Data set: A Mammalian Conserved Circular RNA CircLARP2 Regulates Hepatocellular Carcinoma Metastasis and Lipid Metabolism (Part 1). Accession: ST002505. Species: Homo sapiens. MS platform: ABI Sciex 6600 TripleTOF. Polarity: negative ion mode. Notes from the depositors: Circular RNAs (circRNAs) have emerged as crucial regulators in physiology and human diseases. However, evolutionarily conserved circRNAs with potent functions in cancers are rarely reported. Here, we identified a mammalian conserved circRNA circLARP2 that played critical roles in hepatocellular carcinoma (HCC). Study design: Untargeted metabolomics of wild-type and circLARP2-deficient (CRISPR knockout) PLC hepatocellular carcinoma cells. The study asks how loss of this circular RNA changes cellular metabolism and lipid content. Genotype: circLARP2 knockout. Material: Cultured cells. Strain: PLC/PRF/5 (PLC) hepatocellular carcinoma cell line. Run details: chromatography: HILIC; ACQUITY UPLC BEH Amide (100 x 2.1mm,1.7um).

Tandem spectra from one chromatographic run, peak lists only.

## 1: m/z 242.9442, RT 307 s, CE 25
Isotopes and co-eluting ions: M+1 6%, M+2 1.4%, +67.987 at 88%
146.9608:26 174.9559:100

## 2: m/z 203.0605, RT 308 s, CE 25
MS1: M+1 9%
114.9381:7 118.9657:11 156.9991:6 158.9977:5 161.0130:100 175.0657:2 184.8765:2 184.9505:3 201.0457:2 203.0604:22

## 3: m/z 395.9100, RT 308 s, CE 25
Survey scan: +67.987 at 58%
120.8885:11 130.8453:9 147.9401:14 174.9567:11 191.9462:100 213.7915:41 360.2999:11

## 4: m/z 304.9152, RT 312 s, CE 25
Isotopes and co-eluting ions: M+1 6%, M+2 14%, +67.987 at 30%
146.9608:16 174.9559:100 304.9138:3

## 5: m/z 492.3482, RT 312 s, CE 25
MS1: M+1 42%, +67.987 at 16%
77.0944:2 78.9580:4 174.9563:3 189.0113:2 196.0380:18 288.9370:6 310.8646:1 402.2379:2 492.3483:100

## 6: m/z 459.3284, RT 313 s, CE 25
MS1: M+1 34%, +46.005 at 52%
84.9166:11 174.9555:17 278.8935:11 387.9453:16 445.9732:10 447.5067:13 459.3279:100

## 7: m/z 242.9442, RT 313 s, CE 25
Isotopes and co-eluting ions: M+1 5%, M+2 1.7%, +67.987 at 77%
146.9608:26 174.9559:100

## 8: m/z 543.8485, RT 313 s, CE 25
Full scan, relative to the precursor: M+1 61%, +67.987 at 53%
158.1084:49 174.9561:100 214.9664:77 263.1870:39 341.0574:45 516.5716:49

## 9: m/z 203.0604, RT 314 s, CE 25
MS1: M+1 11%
114.9379:8 115.9199:2 118.9658:7 146.9611:3 156.9554:3 156.9992:6 158.9976:5 161.0129:100 175.0654:3 203.0603:23

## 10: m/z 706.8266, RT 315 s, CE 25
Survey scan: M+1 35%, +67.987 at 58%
112.9852:37 145.8937:20 174.9553:22 209.1224:21 304.9162:100 434.2604:20 434.8759:74

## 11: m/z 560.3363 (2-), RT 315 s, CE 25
134.7252:14 194.7244:15 214.2782:35 224.6005:14 278.9163:15 288.9373:49 291.1255:14 401.8654:15 492.3491:100 707.8409:17

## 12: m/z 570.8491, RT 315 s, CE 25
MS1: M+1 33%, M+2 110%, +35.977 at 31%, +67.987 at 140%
174.9561:43 242.2192:11 304.9150:100 429.7948:10 434.8771:32

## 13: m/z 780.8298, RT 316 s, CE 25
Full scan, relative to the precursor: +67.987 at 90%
101.1016:20 104.8778:24 112.9854:31 174.9561:19 304.9161:100 320.9508:23 528.4749:20 736.7543:21

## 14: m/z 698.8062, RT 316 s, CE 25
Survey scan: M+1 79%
76.6789:56 93.6074:55 95.8137:60 113.5343:68 131.6943:63 201.1324:62 214.8829:67 230.6979:60 342.8932:100

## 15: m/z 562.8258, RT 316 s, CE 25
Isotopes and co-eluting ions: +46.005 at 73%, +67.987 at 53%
217.9895:100 222.9624:88 464.1685:100 488.7398:80 533.8334:80

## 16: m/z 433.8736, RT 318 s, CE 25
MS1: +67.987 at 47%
81.9846:27 126.0757:27 174.9562:100 187.0710:28 192.0276:26 225.1753:26 306.8701:26 309.1225:28 316.0802:27 370.9317:25

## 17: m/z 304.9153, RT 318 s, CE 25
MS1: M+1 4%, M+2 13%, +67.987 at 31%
146.9608:17 174.9559:100 304.9144:3

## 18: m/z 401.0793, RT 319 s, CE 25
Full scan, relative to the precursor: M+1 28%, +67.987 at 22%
112.9850:100 180.9728:16 215.0713:21 248.9044:15 264.8772:24 264.9405:23 313.0996:20 331.1088:55 357.0888:56

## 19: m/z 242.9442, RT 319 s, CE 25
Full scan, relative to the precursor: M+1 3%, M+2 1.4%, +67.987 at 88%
146.9608:26 174.9559:100

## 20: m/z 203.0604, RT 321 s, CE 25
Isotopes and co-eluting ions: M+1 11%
114.9379:7 118.9657:8 156.9548:2 156.9987:5 158.9969:5 161.0130:100 175.0649:3 201.0444:2 203.0603:20

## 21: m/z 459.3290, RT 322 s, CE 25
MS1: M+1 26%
153.1208:3 174.9550:4 232.2164:3 254.9197:5 301.6828:3 459.3288:100

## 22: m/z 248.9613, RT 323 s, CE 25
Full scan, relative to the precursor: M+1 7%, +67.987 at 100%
112.9849:100 180.9118:12 180.9232:7 180.9724:4 214.1687:2

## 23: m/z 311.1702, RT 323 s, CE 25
146.9607:8 174.9559:100 242.9430:3 282.8792:2 311.1699:7

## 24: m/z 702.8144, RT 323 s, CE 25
102.9564:50 112.9849:100 161.8893:41 174.9557:36 294.8855:89 304.9144:68 325.2292:38 401.1396:46 605.4252:42

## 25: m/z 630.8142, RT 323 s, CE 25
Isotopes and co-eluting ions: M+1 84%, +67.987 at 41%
112.9853:100 174.9559:74 396.4362:75 502.2466:75 569.3594:84

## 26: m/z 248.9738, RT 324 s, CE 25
112.9849:100 180.9118:11 180.9229:8 180.9726:4 248.9740:99

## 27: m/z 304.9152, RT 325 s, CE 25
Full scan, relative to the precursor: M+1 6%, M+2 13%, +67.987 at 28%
146.9608:17 174.9559:100 304.9154:4

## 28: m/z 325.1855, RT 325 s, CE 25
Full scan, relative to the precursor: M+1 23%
104.9530:6 126.9044:9 144.9433:9 146.9603:12 174.9566:17 188.9505:9 189.0089:33 214.7871:11 279.8566:7 325.1843:100

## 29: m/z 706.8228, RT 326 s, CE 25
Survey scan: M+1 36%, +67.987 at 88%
110.1137:19 112.9848:51 188.1201:19 191.1163:21 215.1293:20 217.9869:28 304.9163:100 317.7290:25 434.8747:76

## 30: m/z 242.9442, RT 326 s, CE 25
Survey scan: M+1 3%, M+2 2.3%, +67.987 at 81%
146.9608:26 174.9559:100

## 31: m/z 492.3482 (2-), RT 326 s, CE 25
118.5135:9 126.5304:9 174.9551:14 214.1096:14 214.1327:14 288.9367:39 295.6732:10 492.3486:100 843.0451:11 855.1769:10

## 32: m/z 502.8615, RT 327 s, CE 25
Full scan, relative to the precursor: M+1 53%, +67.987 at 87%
174.9559:54 298.8845:11 304.9147:100 434.8759:15

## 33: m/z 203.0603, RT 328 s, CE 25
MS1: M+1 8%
114.9381:9 115.9204:2 118.9657:8 146.9605:2 156.9991:6 158.9975:4 161.0130:100 175.0653:2 201.0452:2 203.0605:23

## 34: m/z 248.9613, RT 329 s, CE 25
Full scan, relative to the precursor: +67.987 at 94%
112.9849:100 180.9121:13 180.9236:7 180.9733:3

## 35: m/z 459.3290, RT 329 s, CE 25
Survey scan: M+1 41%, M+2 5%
174.9561:3 221.7484:1 247.8098:1 248.1663:1 254.9226:2 321.7670:1 459.3291:100

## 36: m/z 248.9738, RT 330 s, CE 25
112.9849:100 180.9121:13 180.9236:6 180.9734:4 248.9739:85

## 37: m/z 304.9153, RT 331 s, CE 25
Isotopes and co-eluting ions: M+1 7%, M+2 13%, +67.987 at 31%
146.9608:17 174.9559:100 304.9144:4

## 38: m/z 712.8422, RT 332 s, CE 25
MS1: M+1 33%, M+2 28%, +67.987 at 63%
80.9674:10 112.9846:20 174.9566:22 213.7610:11 304.9152:100 335.0241:11 372.9030:23 440.8913:17 471.1182:10 508.8242:11

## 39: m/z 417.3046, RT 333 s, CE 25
134.0756:30 138.0320:26 212.9332:53 214.1526:100 260.9308:36 280.9211:80 301.9021:35

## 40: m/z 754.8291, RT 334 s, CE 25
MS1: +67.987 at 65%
85.0420:52 112.9849:78 278.9163:100 346.9033:69 414.8925:81 636.3365:59

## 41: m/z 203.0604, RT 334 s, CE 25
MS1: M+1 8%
114.9381:9 118.9655:10 156.9993:4 158.9972:4 161.0129:100 175.0653:2 203.0602:23

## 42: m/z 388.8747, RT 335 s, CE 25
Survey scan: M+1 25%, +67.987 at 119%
77.9462:7 82.0391:7 146.9619:10 174.9559:100 252.9102:14

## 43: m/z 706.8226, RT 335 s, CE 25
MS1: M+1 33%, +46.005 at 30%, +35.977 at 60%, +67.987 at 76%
112.9852:50 174.9564:43 213.8527:73 243.1633:23 304.9136:100 396.7938:21 434.8754:84 464.3679:28

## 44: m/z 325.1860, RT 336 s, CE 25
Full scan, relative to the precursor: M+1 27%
104.9535:8 126.9048:7 144.9426:5 174.9563:17 188.9493:7 189.0079:31 198.8163:5 215.9880:6 220.0570:5 325.1847:100

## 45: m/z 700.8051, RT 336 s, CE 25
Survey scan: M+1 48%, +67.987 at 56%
112.9846:76 173.0835:34 212.8956:30 214.0679:100 304.9163:53

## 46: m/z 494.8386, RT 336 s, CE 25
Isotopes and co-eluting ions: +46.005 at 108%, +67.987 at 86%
79.0823:73 112.9853:74 217.9895:78 222.9638:100 251.3163:70 360.0060:80

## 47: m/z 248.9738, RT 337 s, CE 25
112.9849:100 180.9120:14 180.9237:7 180.9730:3 248.9741:85

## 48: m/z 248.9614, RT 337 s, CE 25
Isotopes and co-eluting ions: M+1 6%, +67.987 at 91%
112.9849:100 180.9121:13 180.9235:5 180.9729:3

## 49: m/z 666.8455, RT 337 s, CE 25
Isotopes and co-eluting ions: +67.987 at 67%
112.9849:55 132.9987:27 174.9562:78 213.7963:100 242.9437:61 281.0875:29 326.9188:39 394.9042:43 489.1480:29 517.2087:31

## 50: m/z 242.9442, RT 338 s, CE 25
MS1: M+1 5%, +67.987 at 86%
146.9608:28 174.9559:100

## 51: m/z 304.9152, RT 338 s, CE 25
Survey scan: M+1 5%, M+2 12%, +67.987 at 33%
146.9608:17 174.9559:100 304.9147:4

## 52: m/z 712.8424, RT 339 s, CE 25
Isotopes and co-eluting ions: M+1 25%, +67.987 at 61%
85.8719:9 112.9847:17 174.9564:23 261.9273:11 304.9137:100 372.9047:26 564.1529:14

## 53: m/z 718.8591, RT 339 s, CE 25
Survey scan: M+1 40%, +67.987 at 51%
112.9848:56 129.9739:28 174.9557:97 242.9453:100 301.9048:40 304.9145:34 310.9333:53 378.9205:61 692.0114:35

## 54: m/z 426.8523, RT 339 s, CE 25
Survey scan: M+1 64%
75.0537:71 112.9846:78 215.0718:100 215.0916:90 254.2887:69 301.9079:79

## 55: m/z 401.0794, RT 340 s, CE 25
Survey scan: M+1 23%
75.0113:16 97.9213:18 112.9850:100 180.9733:23 213.8291:58 264.9377:21 307.0246:16 313.1023:30 331.1091:82 357.0906:46

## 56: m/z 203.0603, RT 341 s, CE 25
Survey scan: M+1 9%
114.9380:8 118.9659:9 146.9613:3 156.9984:7 158.9978:6 161.0129:100 175.0647:3 201.0449:2 203.0602:25

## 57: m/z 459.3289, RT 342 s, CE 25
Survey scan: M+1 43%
83.1137:6 174.9562:9 301.9471:6 459.3292:100

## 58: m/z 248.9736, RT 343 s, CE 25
112.9849:100 180.9122:12 180.9238:7 180.9728:3 248.9740:75

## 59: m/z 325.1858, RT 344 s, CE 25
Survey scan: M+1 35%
125.0259:5 126.9047:8 144.9422:5 146.9609:9 162.1050:4 174.9553:9 189.0084:27 210.9490:5 256.8641:5 325.1850:100

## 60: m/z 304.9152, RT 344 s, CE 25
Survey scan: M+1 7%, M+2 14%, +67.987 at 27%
146.9608:17 174.9559:100 304.9141:3

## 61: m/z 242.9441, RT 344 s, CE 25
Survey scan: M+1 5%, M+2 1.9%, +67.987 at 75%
146.9608:27 174.9559:100

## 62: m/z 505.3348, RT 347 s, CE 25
87.9504:18 164.9271:60 174.9566:39 183.1761:16 184.8757:21 216.9450:35 226.7433:18 232.9160:22 306.0333:20 459.3316:100

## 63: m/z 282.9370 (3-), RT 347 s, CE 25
130.5022:11 146.9609:100 152.9781:17 174.9562:11 183.0317:12 214.3537:34 214.9496:18 443.3279:13 468.3170:12 761.4806:12

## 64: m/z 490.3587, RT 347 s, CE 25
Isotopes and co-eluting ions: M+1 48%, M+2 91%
202.0336:7 233.7630:7 286.9383:12 396.8353:7 490.3579:100

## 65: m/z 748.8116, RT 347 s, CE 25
92.0351:30 112.9848:57 214.0729:100 301.9416:43 408.8797:41 476.8635:59

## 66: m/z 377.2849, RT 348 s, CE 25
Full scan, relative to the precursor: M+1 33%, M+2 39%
104.9533:100 131.8680:42 162.1293:50 174.9563:64 216.1434:46 261.2002:43 268.2634:43 341.4071:46

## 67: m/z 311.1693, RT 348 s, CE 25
146.9606:9 174.9558:100 242.9438:3 282.8797:3 311.1695:8

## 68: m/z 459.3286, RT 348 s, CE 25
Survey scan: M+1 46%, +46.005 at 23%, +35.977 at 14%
102.9559:3 134.8307:3 174.9567:3 213.9057:5 213.9276:4 459.3291:100

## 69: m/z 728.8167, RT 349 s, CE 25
112.9845:69 117.9042:37 170.9785:34 174.9558:86 301.9083:50 304.9155:100 388.8925:53 456.8747:49

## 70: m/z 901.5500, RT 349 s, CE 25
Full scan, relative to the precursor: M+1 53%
112.9853:36 126.0927:28 184.9770:25 319.2280:33 671.7846:30 762.1991:26 901.5450:100

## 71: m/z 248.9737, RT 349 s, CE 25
112.9849:100 180.9118:12 180.9234:6 180.9724:2 248.9740:83

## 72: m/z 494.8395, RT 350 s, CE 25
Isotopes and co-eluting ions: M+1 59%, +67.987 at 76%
129.3257:46 133.3091:42 193.1282:41 215.3096:100 290.9490:42 450.0502:41

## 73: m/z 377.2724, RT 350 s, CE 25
104.9535:100 174.9559:49 178.9484:56 240.8715:40 240.9307:77

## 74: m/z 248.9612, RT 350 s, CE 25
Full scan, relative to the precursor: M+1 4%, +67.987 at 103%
112.9849:100 180.9123:11 180.9239:6 180.9735:3

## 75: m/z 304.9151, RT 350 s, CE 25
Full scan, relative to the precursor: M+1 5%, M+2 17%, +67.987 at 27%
146.9608:17 174.9559:100 304.9156:3

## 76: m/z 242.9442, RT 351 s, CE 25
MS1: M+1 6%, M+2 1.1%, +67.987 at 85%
146.9607:26 174.9559:100

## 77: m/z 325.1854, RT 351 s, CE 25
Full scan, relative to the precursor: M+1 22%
126.9045:6 131.8369:4 144.9036:4 144.9426:6 146.9606:7 174.9563:12 188.9493:4 189.0077:30 217.9930:6 325.1841:100

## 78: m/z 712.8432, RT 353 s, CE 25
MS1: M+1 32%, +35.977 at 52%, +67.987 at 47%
92.9144:10 112.9848:25 151.0803:10 159.0856:10 174.9558:18 187.7814:9 304.9153:100 372.9018:17 376.0305:11

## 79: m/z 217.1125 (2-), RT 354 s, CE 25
96.9593:15 127.8695:23 146.9606:43 148.9477:24 148.9569:39 159.8600:28 170.8822:16 175.0651:100 214.4335:21 217.1127:33

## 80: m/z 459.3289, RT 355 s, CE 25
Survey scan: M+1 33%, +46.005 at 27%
133.1599:3 174.9552:5 195.8940:3 254.9188:8 278.9088:3 459.3289:100

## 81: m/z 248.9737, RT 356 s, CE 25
112.9849:100 180.9121:12 180.9237:6 180.9732:2 248.9740:82

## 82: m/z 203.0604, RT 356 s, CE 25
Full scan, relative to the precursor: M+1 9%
114.9380:6 118.9658:9 146.9612:2 156.9991:5 158.9970:6 161.0129:100 203.0605:24

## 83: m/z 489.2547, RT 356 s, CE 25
86.9896:14 148.9563:42 174.9562:14 213.7716:32 216.9444:100 239.9305:14 284.9323:94 359.1552:85 427.2178:57 443.2494:36

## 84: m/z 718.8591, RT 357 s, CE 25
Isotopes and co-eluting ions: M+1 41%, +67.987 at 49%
112.9851:100 174.9567:67 242.9453:96 279.7415:21 310.9331:38 378.8639:24 378.9194:30 468.8224:24 510.8114:21 595.4237:22

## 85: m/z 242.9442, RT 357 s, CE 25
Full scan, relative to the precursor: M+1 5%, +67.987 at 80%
146.9608:28 174.9559:100

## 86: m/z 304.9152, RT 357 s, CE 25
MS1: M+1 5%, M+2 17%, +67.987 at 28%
146.9608:17 174.9559:100 304.9159:4

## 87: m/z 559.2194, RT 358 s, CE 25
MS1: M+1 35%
112.9556:5 174.9559:8 192.0605:7 214.9654:18 218.9838:8 244.9321:6 286.9395:15 465.2107:6 559.2187:100

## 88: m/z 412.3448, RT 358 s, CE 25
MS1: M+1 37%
124.9896:100 143.9516:83 164.9658:80 270.7035:82

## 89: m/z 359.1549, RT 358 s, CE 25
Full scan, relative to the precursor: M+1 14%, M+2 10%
79.0738:1 112.9848:1 154.8986:2 154.9959:1 164.9272:3 174.9558:2 215.9638:1 238.9262:1 359.1550:100

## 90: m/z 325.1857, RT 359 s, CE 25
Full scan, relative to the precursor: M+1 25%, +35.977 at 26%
126.9048:7 146.9610:11 167.9640:4 174.9559:13 188.9503:4 189.0080:28 213.9084:13 229.8871:4 325.1844:100

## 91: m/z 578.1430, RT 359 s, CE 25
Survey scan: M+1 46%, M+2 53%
112.9845:13 174.9558:17 213.8618:20 213.8858:20 301.9011:17 304.9164:11 332.0004:12 347.6836:10 533.1451:100 578.1448:38

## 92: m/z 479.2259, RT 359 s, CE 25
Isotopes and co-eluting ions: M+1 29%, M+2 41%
206.9164:39 206.9721:29 274.9052:100 342.8926:39

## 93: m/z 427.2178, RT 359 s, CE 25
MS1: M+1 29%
102.0906:3 150.1770:3 265.8517:3 307.2994:4 377.3347:3 397.4332:3 427.2171:100

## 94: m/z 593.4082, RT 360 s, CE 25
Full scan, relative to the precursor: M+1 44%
77.6641:38 84.7898:37 146.5877:34 174.9557:42 214.2917:100 370.9305:49

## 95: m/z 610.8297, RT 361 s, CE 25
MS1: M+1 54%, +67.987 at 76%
185.1118:51 216.0739:100 303.3477:55 338.8822:80 406.8701:86

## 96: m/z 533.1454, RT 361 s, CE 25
97.9732:13 112.9850:15 174.9557:23 258.8407:13 426.4758:15 533.1412:100

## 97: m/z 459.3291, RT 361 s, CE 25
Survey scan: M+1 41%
168.0368:3 170.0970:3 174.9557:5 217.1356:3 254.9189:4 459.3297:100

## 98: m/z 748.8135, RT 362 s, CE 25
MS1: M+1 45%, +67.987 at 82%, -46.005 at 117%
87.0699:32 112.9854:37 408.8730:100 411.0241:41 476.8669:54 545.7193:43 612.7637:41

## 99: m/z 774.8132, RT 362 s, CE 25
159.1840:55 256.0039:56 269.7269:58 304.9159:95 434.8739:100 455.5013:57

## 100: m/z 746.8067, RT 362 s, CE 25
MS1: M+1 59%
112.9854:83 162.8517:84 178.4349:99 209.6392:77 702.0652:100
